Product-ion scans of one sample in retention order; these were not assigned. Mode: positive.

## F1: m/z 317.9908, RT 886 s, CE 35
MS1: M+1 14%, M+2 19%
313.1066 999
290.0910 690
295.0962 475
248.0435 382
197.9918 214
72.0399 143

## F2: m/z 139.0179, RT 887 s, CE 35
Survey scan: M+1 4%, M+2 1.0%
56.9656 999
98.0968 134
134.0128 119
116.0027 108
64.0638 106

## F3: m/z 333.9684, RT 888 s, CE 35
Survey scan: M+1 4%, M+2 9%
288.0576 999
306.0680 623
269.9262 454
221.1246 371
287.9360 351
221.1135 199
311.0737 154
270.1323 154
57.0047 122
63.8836 119
104.1293 119
171.0257 117
183.0498 117

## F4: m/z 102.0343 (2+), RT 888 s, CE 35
79.0186 999
60.9585 949
56.9657 887
88.0238 667
74.0608 577
74.0972 551
67.5106 356
97.0081 346
58.0659 224
76.5159 159
70.0134 147
90.5264 139
59.0612 88
99.5318 86

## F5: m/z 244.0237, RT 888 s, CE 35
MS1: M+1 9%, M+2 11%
197.9920 999
179.9813 414
100.0249 371
118.0353 224
221.0080 171
202.9974 144
82.0145 64

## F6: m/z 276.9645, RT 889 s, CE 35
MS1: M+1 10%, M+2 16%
235.1888 999
197.9919 479
179.9813 307
197.0078 241
57.0707 165
178.9975 139
173.9918 123
100.0249 112
178.1311 92
162.0998 83
118.0356 74
234.1956 66
218.1620 61
260.1721 60

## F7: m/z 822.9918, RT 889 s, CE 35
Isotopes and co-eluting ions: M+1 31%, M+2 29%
248.0218 999
133.0279 963
363.0158 636
230.9954 291
478.0099 122
345.9892 107
593.0025 56
707.9980 32
460.9860 29

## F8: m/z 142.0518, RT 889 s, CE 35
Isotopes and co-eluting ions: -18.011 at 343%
118.9678 999
55.0574 742
80.9087 708

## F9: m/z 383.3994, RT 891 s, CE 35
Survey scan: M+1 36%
326.2557 999
311.3715 996
85.8654 938
71.8841 921
63.9521 916
112.1359 906
335.6978 899
61.0641 884

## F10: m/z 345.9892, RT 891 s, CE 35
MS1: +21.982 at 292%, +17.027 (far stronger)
133.0279 999
227.0265 467
205.1218 433
151.0130 426
114.9127 363
328.7612 362
163.0193 354
82.0781 286

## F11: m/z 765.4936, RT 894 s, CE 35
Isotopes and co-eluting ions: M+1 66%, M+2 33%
133.0280 999
248.0218 776
230.9952 304
593.0048 223
478.0092 187
363.0156 165
660.1886 61
460.9854 47
107.8508 47
643.7662 47
227.0117 45
97.0780 39
56.9865 37

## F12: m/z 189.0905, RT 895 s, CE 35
106.9051 999
180.8509 861
115.9788 818
160.8381 810
114.8909 748

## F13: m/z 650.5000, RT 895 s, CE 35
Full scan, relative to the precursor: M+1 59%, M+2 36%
133.0279 999
248.0220 839
478.0098 369
363.0157 335
230.9950 151
227.0193 137
552.8097 122
248.9088 115
268.0643 112
205.1283 110
126.9132 109
351.3361 105
283.1785 100
195.0959 100

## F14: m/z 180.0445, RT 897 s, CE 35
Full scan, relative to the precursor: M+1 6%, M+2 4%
134.0127 999
56.9656 669
116.0023 542
100.0249 293
118.0354 284
97.9919 210
152.0232 201
157.0289 131
139.0184 73
174.9392 53
84.9444 32
89.9170 30
85.9092 29
138.0550 28

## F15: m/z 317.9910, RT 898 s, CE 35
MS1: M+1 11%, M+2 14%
313.1070 999
290.0909 565
295.0961 517
248.0439 404
270.0654 183
288.0761 151
272.0826 145
254.0345 123
69.0372 118
68.9445 114
69.0740 112
66.0127 107

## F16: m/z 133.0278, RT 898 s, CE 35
126.1432 999
72.0816 948
52.9914 938
54.9784 850
51.9375 744

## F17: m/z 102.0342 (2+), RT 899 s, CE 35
60.9585 999
79.0186 707
56.9656 556
97.0081 545
88.0237 523
74.0971 333
74.0608 322
67.5107 256
76.5158 183
58.0659 139
120.0239 124
99.5316 69
97.0287 69
64.1391 66

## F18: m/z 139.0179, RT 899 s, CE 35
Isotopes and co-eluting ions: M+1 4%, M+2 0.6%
56.9656 999
116.0024 161
134.0125 104
71.1041 103
85.9232 87
63.9534 82
68.0258 81
61.0042 81
112.8773 81
122.9245 80

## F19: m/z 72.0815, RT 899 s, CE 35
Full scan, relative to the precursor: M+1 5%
72.0815 999
55.0551 180
57.0581 53
56.0504 5

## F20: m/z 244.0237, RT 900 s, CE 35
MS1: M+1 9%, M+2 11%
197.9920 999
179.9813 428
100.0249 386
118.0353 280
221.0079 213
202.9974 167
82.0145 56
219.2111 24
244.0240 22

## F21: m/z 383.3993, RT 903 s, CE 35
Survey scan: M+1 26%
214.1440 999
301.9760 146
193.1341 128
140.1830 85
351.6866 78
355.8758 75
269.9688 70
162.0426 68
59.0639 64
187.9892 60

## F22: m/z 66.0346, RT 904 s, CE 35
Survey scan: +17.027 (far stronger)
66.0346 999
61.4269 27
59.1775 25
63.8785 25
51.3653 24

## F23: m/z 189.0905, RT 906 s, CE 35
106.9052 999
54.0066 738
53.9211 721
147.9143 688

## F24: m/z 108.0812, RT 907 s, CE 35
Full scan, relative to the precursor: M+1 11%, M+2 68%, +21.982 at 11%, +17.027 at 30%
108.0812 999
68.9506 20
81.0455 19
68.9529 18
69.0421 16

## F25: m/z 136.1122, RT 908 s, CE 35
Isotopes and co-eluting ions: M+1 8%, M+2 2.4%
136.1122 999
121.0889 24

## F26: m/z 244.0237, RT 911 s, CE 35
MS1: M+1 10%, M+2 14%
197.9919 999
179.9813 445
100.0248 329
118.0353 303
221.0078 205
202.9975 152
215.9567 96
233.9674 72
238.9724 68
238.9355 57
218.8875 41
226.1803 35
82.0145 30
244.0242 27

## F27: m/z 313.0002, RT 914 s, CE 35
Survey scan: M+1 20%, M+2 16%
91.0549 999
149.0236 388
220.2673 283
176.0257 147
117.9632 128
158.0152 127
220.9050 110
69.0971 110
94.0878 106
110.9073 99

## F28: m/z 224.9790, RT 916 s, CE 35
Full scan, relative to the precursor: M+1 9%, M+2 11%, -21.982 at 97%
201.9633 999
219.9738 643
196.9579 407
178.9472 383
224.9792 169
96.0813 149
176.0257 114
208.1807 87
158.0151 85
153.0096 70
134.9990 63
139.1229 42
201.9312 29
113.1078 29

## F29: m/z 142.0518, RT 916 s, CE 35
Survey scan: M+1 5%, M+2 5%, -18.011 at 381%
96.0529 999
118.9675 781
136.9964 777
128.8565 514
59.9546 471

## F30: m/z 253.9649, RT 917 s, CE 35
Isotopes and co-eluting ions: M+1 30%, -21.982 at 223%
230.9495 999
212.9384 882
253.9650 210
227.0168 129
248.9485 116
63.9848 113
72.0095 105
237.7672 99
147.8700 91
80.1131 91
145.0944 90
54.9246 88
63.8994 80

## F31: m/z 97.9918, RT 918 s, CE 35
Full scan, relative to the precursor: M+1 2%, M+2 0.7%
56.9656 999

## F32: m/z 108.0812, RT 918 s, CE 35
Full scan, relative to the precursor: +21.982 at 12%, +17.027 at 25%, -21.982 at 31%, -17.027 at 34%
108.0812 999
67.9687 15
89.9490 15
63.9030 15
59.9477 13
90.0708 13

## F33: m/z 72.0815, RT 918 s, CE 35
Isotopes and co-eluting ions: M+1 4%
72.0815 999
55.0550 182
57.0581 62
53.0394 8
56.0503 7

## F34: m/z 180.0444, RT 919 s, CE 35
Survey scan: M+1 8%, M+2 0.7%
134.0126 999
56.9656 675
116.0022 669
152.0230 311
97.9918 288
174.9851 171
157.0287 115
100.0249 88
139.0183 75
153.0098 59
118.0355 58
174.9924 49
152.1071 40
156.9868 29

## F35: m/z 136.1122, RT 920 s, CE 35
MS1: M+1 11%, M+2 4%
136.1123 999
121.0889 20

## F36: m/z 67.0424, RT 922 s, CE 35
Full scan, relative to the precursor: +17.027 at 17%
67.0424 999
63.8941 605
50.8499 487
61.3947 445
61.3282 429
54.6653 428
63.8524 407
53.6333 405
61.3902 402

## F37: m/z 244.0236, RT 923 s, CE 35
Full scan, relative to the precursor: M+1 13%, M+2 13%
197.9920 999
179.9814 385
100.0249 345
118.0352 272
221.0079 205
202.9974 191
233.9673 110
238.9725 109
238.9353 98
215.9568 89
226.1805 60
141.0511 35
82.0145 30
232.9665 29

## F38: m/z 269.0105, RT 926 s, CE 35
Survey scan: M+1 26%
128.9537 999
176.0260 237
153.0095 203
150.9762 198
209.0615 117
193.7696 111
95.1182 104

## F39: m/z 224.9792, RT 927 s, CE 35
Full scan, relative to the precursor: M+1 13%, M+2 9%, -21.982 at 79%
201.9632 999
219.9738 666
196.9578 460
178.9471 443
96.0814 188
176.0255 177
208.1809 127
153.0095 122
224.9789 120
158.0149 118
134.9991 96
222.0457 45
139.1232 39
199.0421 36

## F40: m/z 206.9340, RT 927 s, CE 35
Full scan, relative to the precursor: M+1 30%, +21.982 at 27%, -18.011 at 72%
202.0232 999
206.9342 756
104.0562 499
122.0664 366
184.0123 313
143.0302 284
198.9712 257
161.0411 206
201.9855 205
75.0575 193
171.9664 189
89.0771 189
75.0719 187
65.0183 169

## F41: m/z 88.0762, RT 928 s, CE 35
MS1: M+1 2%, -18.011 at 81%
70.0659 999
88.0763 821
71.0692 219
71.0499 86
53.0394 23

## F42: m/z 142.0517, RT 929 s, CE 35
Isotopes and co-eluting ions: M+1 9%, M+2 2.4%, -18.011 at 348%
136.9964 999
75.0486 952
60.0451 748
118.9677 724
69.0709 696
81.9548 652
119.9528 588
75.9117 587

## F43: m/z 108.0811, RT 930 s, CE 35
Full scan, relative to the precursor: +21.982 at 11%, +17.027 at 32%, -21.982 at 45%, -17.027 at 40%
108.0812 999
64.4585 18
83.2859 18
103.8603 18
55.6944 17
89.3118 16
52.8794 15

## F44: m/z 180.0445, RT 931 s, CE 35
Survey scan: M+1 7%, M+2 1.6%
134.0126 999
56.9656 637
116.0022 611
152.0231 252
97.9918 218
174.9844 157
157.0287 96
174.9919 70
100.0250 61
153.0094 55
118.0351 50
156.9809 46
139.0182 43
134.9993 34

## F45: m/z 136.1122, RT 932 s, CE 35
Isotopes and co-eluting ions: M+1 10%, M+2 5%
136.1122 999
121.0889 14

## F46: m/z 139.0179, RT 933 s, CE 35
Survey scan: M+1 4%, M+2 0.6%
56.9656 999
97.9919 226
116.0023 211
72.9307 96
134.0127 94
76.0443 94
79.0428 80
62.0215 71
72.9086 65

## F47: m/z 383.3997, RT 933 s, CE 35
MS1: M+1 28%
316.8750 999
310.9049 988
334.8859 856
316.9081 726
266.9574 564
193.1339 558
138.1110 518
273.7162 490
103.9303 438
113.9218 437
305.0851 435
317.2585 422
110.9216 389
82.1021 387

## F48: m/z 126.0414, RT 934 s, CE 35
85.0516 999
103.0257 740
121.0154 636
102.0225 596
120.0331 565
101.0258 478
119.0361 437
121.0361 403
84.9602 396
116.9009 373

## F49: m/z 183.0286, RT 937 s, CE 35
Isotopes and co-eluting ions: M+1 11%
155.0071 999
136.9965 747
178.0230 492
160.0124 254
135.9919 93
110.0715 87
166.1338 60
154.0101 50
99.9714 33
134.9991 30
154.0023 30
117.9815 30
95.0860 28
165.0913 26

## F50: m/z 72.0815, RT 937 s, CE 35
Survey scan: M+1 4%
72.0815 999
55.0551 187
57.0582 60
56.0503 7

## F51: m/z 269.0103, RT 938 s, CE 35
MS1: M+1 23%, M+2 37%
128.9537 999
153.0092 104
158.0151 102
228.9158 90
176.0251 86
75.8995 86
199.0416 82
202.9216 79
244.1454 78
161.0860 73
89.8718 70
67.8911 66
209.9148 65

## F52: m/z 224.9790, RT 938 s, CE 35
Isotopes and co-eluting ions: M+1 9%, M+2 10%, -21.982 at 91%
201.9632 999
219.9737 786
196.9579 483
178.9473 423
176.0256 310
96.0812 238
208.1810 168
153.0096 160
224.9789 148
158.0150 145
134.9992 140
201.9297 61
70.0658 48
139.1231 40

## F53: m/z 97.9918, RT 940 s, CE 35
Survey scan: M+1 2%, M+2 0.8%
56.9656 999

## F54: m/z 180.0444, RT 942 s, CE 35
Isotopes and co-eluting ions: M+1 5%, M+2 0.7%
134.0126 999
56.9656 596
116.0022 582
152.0231 213
97.9918 207
174.9845 169
157.0289 117
139.0181 54
156.9874 46
156.9810 43
100.0249 39
134.9993 35
174.9905 35
73.0667 21

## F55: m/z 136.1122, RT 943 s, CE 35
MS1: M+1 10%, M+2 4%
136.1122 999
121.0889 16

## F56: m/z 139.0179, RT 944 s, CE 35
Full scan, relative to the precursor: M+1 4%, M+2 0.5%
56.9656 999
97.9917 116
134.0126 108
116.0020 103
72.9514 73
103.0733 72
69.8978 66
58.0464 58

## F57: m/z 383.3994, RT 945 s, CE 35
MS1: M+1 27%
316.8753 999
310.9060 560
193.1339 483
103.8805 466
355.3546 458
63.9437 457
195.0400 386
63.9579 364

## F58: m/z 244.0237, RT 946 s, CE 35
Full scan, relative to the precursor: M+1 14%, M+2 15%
197.9918 999
100.0248 345
179.9812 319
118.0352 310
221.0075 223
202.9970 173
238.9348 141
238.9725 127
215.9566 119
233.9670 112
226.1800 77
179.9894 44
197.9590 44
128.9537 41

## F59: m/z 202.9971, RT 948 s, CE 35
128.9537 999
197.9920 883
100.0249 673
118.0353 444
179.9812 434
179.9907 114
82.0145 79
144.9276 74
202.9968 68
161.0961 62
174.9854 56
156.9748 47
70.0658 43
123.0406 36

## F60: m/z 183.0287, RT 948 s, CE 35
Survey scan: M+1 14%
155.0070 999
136.9966 845
178.0231 458
160.0124 267
110.0717 130
135.9920 68
154.0108 60
166.1339 57
117.9816 52
153.0097 38
123.0809 31
183.0286 29
136.0003 28
154.0029 27

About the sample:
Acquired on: Q Exactive
Dose: 90 nM
Material: marine particulate matter on filter
Method: HILIC positive mode DDA
Treatment: 13C7,15N-labelled homarine
Time: 6 hours
Setting: Puget Sound seawater, 8 m depth, summer
Latitude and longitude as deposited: 48.15 N, 123.01 W
Dataset: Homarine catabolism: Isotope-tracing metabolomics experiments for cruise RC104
